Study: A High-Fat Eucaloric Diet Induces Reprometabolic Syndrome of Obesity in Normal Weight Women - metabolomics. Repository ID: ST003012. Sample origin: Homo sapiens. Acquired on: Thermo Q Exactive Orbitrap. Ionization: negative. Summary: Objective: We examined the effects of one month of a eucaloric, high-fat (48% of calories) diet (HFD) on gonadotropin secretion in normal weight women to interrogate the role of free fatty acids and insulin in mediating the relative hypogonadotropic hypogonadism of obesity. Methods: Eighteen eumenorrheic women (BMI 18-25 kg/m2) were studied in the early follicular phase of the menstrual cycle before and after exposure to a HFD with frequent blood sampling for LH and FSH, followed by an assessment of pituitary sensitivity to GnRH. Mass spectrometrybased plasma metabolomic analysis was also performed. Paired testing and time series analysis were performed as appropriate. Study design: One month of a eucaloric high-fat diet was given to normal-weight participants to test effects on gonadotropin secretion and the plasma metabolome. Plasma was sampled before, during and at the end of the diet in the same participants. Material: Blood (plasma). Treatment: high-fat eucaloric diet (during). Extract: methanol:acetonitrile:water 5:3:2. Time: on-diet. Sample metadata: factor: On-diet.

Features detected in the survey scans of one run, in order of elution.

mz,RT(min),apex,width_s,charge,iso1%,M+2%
132.953,0.81,2.0e4,30,-,-,-
130.082,0.81,1.5e4,5,-,-,-
222.955,0.81,1.3e4,3,-,-,-
256.866,0.81,1.2e4,6,-,-,-
196.910,0.81,1.2e4,16,-,-,-
176.949,0.81,1.2e4,21,-,-,-
168.077,0.81,2.3e5,13,-,-,-
133.922,0.81,1.5e4,16,-,-,-
198.074,0.82,3.7e4,7,-,-,-
130.091,0.82,1.7e4,6,-,-,-
94.976,0.83,2.6e4,12,-,-,-
135.030,0.84,3.0e4,6,-,-,-
236.870,0.84,3.0e4,40,-,-,-
226.075,0.84,2.9e4,7,-,-,-
170.079,0.84,2.5e4,6,-,-,-
169.080,0.84,2.0e4,11,-,-,-
461.965,0.84,1.9e4,20,-,-,-
96.976,0.84,1.1e5,3,-,-,-
214.939,0.84,1.8e4,16,-,-,-
116.923,0.86,2.8e4,11,-,-,-
208.961,0.86,2.2e4,28,-,-,-
174.946,0.88,1.2e5,31,-,-,-
240.871,0.88,6.7e4,43,-,-,-
234.872,0.88,4.2e4,39,-,-,-
196.885,0.88,2.0e4,37,-,-,-
145.051,0.88,2.0e4,7,-,-,-
158.978,0.88,1.9e4,17,-,-,-
145.032,0.88,1.2e4,2,-,-,-
96.976,0.89,1.2e5,4,-,-,-
152.938,0.89,6.4e4,36,-,-,-
130.956,0.89,5.2e4,28,-,-,-
237.871,0.89,4.4e4,44,-,-,-
116.923,0.89,2.8e4,6,-,-,-
239.871,0.89,2.6e4,42,-,-,-
161.011,0.89,2.2e4,25,-,-,-
172.993,0.91,2.1e4,21,-,-,-
319.008,0.91,1.2e4,4,-,-,-
212.002,0.92,2.0e5,9,1,9,-
96.976,0.94,1.1e5,5,-,-,-
174.055,0.94,5.2e4,6,-,-,-
116.923,0.94,3.4e4,5,-,-,-
242.873,0.94,2.8e4,42,-,-,-
236.971,0.94,1.7e4,40,-,-,-
130.065,0.94,1.6e4,7,-,-,-
87.027,0.94,1.6e4,44,-,-,-
163.839,0.94,1.3e4,16,-,-,-
188.971,0.95,1.4e4,22,-,-,-
131.035,0.98,1.3e4,11,-,-,-
153.018,0.99,3.8e4,5,-,-,-
172.965,1.01,1.2e4,4,-,-,-
184.072,1.02,1.3e4,19,-,-,-
159.102,1.02,1.3e4,19,-,-,-
139.014,1.03,2.9e4,34,-,-,-
66.008,1.03,2.6e4,44,-,-,-
149.035,1.03,2.4e4,24,-,-,-
144.040,1.03,1.6e4,33,-,-,-
138.018,1.03,1.5e4,29,-,-,-
180.077,1.03,1.2e4,24,-,-,-
197.067,1.03,1.2e4,11,-,-,-
203.001,1.04,4.9e4,5,-,-,-
165.041,1.04,3.5e4,13,-,-,-
160.051,1.04,2.1e4,22,-,-,-
171.040,1.04,1.9e4,39,-,-,-
92.032,1.04,1.5e4,37,-,-,-
222.955,1.04,1.3e4,31,-,-,-
145.032,1.05,1.4e4,26,-,-,-
153.030,1.05,3.7e4,36,-,-,-
155.946,1.05,2.7e4,36,-,-,-
131.035,1.05,2.1e4,5,-,-,-
123.038,1.05,1.6e4,18,-,-,-
189.077,1.05,1.5e4,18,-,-,-
147.067,1.05,1.5e4,23,-,-,-
173.046,1.05,1.5e4,22,-,-,-
185.154,1.05,1.3e4,22,-,-,-
257.925,1.06,4.4e4,38,-,-,-
156.040,1.06,3.4e4,33,-,-,-
116.923,1.06,3.3e4,10,-,-,-
167.046,1.06,2.0e4,21,-,-,-
159.067,1.06,1.4e4,22,-,-,-
293.892,1.06,1.3e4,29,-,-,-
181.072,1.06,1.2e4,13,-,-,-
172.949,1.06,1.2e4,17,-,-,-
220.960,1.07,3.6e4,40,-,-,-
171.066,1.07,1.2e4,30,-,-,-
122.035,1.07,2.5e5,37,-,-,-
136.990,1.07,3.4e4,46,-,-,-
145.051,1.07,3.1e4,18,-,-,-
114.030,1.07,2.9e4,37,-,-,-
94.040,1.07,2.2e4,17,-,-,-
154.025,1.07,2.2e4,28,-,-,-
151.062,1.07,2.1e4,23,-,-,-
104.017,1.07,1.8e4,37,-,-,-
153.041,1.07,1.6e4,22,-,-,-
126.038,1.07,1.4e4,29,-,-,-
83.000,1.07,1.4e4,35,-,-,-
142.989,1.07,1.3e4,19,-,-,-
169.086,1.07,1.3e4,15,-,-,-
128.003,1.07,1.3e4,11,-,-,-
207.052,1.07,1.3e4,21,-,-,-
108.027,1.07,1.3e4,28,-,-,-
125.054,1.07,1.2e4,24,-,-,-
85.998,1.07,1.2e4,32,-,-,-
135.066,1.07,1.2e4,3,-,-,-
276.879,1.07,1.2e4,3,-,-,-
165.030,1.07,1.2e4,6,-,-,-
165.018,1.07,1.2e4,38,-,-,-
141.988,1.07,1.2e4,2,-,-,-
174.954,1.08,1.5e5,38,-,-,-
170.056,1.08,3.4e4,37,-,-,-
160.938,1.08,3.2e4,36,-,-,-
158.938,1.08,3.2e4,37,-,-,-
142.982,1.08,3.1e4,39,-,-,-
133.051,1.08,2.4e4,25,-,-,-
121.051,1.08,2.1e4,22,-,-,-
210.931,1.08,2.0e4,32,-,-,-
206.944,1.08,2.0e4,38,-,-,-
230.916,1.08,1.9e4,32,-,-,-
149.936,1.08,1.7e4,25,-,-,-
187.874,1.08,1.5e4,23,-,-,-
187.062,1.08,1.4e4,16,-,-,-
132.019,1.08,1.4e4,24,-,-,-
208.072,1.08,1.2e4,11,-,-,-
147.044,1.09,2.2e4,14,-,-,-
121.003,1.09,1.6e4,21,-,-,-
146.922,1.09,1.3e4,23,-,-,-
184.072,1.09,1.2e4,21,-,-,-
142.019,1.09,1.2e4,11,-,-,-
157.024,1.10,1.5e4,31,-,-,-
177.041,1.10,1.4e4,25,-,-,-
100.998,1.10,1.4e5,2,-,-,-
94.003,1.10,3.0e4,22,-,-,-
99.990,1.10,2.3e4,8,-,-,-
166.025,1.10,1.3e4,23,-,-,-
115.014,1.11,6.6e4,37,-,-,-
93.008,1.11,6.4e4,30,-,-,-
97.003,1.11,5.4e4,33,-,-,-
127.014,1.11,5.2e4,37,-,-,-
112.003,1.11,4.8e4,36,-,-,-
107.035,1.11,4.0e4,16,-,-,-
124.014,1.11,3.7e4,33,-,-,-
90.008,1.11,2.7e4,19,-,-,-
142.025,1.11,2.5e4,34,-,-,-
109.003,1.11,2.5e4,36,-,-,-
180.041,1.11,2.4e4,33,-,-,-
167.057,1.11,2.3e4,14,-,-,-
194.056,1.11,2.2e4,25,-,-,-
113.071,1.11,2.2e4,18,-,-,-
106.013,1.11,2.1e4,33,-,-,-
136.014,1.11,2.0e4,32,-,-,-
93.027,1.11,1.9e4,18,-,-,-
123.030,1.11,1.8e4,25,-,-,-
131.035,1.11,1.7e4,6,-,-,-
80.000,1.11,1.6e4,3,-,-,-
89.013,1.11,1.5e4,19,-,-,-
196.072,1.11,1.3e4,12,-,-,-
118.003,1.11,1.2e4,2,-,-,-
112.022,1.11,1.2e4,8,-,-,-
111.044,1.11,1.2e4,4,-,-,-
76.969,1.12,2.4e5,44,-,-,-
95.979,1.12,2.0e5,44,-,-,-
96.976,1.12,1.3e5,24,-,-,-
126.018,1.12,3.7e4,37,-,-,-
174.961,1.12,3.2e4,36,-,-,-
137.054,1.12,1.6e4,37,-,-,-
77.968,1.12,1.6e4,21,-,-,-
214.072,1.12,1.5e4,12,-,-,-
129.066,1.12,1.2e4,3,-,-,-
219.963,1.13,1.2e4,32,-,-,-
169.025,1.14,1.3e4,30,-,-,-
92.024,1.15,4.0e5,22,-,-,-
85.003,1.15,3.6e5,43,1,3,-
100.003,1.15,1.1e5,37,-,-,-
90.018,1.15,7.9e4,36,-,-,-
141.985,1.15,4.3e4,42,-,-,-
122.974,1.15,3.7e4,33,-,-,-
144.922,1.15,3.5e4,28,-,-,-
197.903,1.15,2.9e4,36,-,-,-
84.021,1.15,2.3e4,32,-,-,-
162.030,1.15,1.9e4,38,-,-,-
211.919,1.15,1.6e4,38,-,-,-
271.941,1.15,1.6e4,39,-,-,-
157.051,1.15,1.5e4,21,-,-,-
177.077,1.15,1.4e4,26,-,-,-
193.926,1.15,1.2e4,19,-,-,-
114.933,1.16,2.3e5,44,-,-,-
173.957,1.16,2.1e5,40,-,-,-
118.926,1.16,1.3e5,48,-,-,-
218.963,1.16,1.0e5,37,-,-,-
232.925,1.16,7.7e4,38,-,-,-
208.934,1.16,4.4e4,36,-,-,-
232.059,1.16,3.2e4,12,-,-,-
221.958,1.16,2.8e4,41,-,-,-
234.920,1.16,2.7e4,31,-,-,-
204.063,1.16,2.3e4,12,-,-,-
207.942,1.16,2.0e4,36,-,-,-
67.029,1.16,1.8e4,49,-,-,-
157.005,1.16,1.7e4,36,-,-,-
176.046,1.16,1.5e4,19,-,-,-
158.056,1.16,1.4e4,36,-,-,-
247.886,1.16,1.3e4,10,-,-,-
